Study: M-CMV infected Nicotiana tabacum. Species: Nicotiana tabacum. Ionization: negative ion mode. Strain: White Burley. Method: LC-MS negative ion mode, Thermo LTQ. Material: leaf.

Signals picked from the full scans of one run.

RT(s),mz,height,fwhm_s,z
136,351.1,1.7e4,3,1
138,337.2,1.2e4,2,1
139,215.1,9.3e3,2,1
141,349.2,6.3e3,2,-
144,368.0,7.5e3,2,1
145,299.2,1.8e4,2,1
146,337.1,3.7e4,2,1
148,421.1,4.4e4,2,1
149,515.0,2.3e4,2,1
150,351.1,8.2e4,2,1
150,349.2,1.4e4,2,-
152,521.1,7.9e3,2,1
152,191.0,6.0e4,2,1
152,706.7,7.6e3,2,-
153,367.1,1.1e4,2,1
154,361.2,6.4e3,2,1
154,467.3,3.9e4,2,1
154,126.1,1.6e4,2,-
157,405.0,1.2e4,2,1
158,371.2,1.8e4,2,1
159,342.1,7.4e3,2,1
159,191.0,6.9e3,2,1
161,467.3,1.0e4,2,1
161,319.1,6.9e4,2,1
162,431.2,7.1e3,2,1
164,261.1,3.5e4,2,1
164,495.2,6.5e3,2,1
165,319.0,3.7e4,2,1
165,450.1,7.7e3,2,1
165,175.1,3.1e4,2,1
166,470.9,6.2e3,2,-
167,145.0,1.9e4,4,-
167,472.3,1.0e4,3,1
167,670.2,6.9e3,3,1
169,515.1,9.3e3,3,1
170,171.1,1.7e4,5,-
170,203.1,1.1e4,4,1
172,303.2,1.3e4,2,1
172,701.4,1.3e4,2,1
173,499.2,1.6e4,3,1
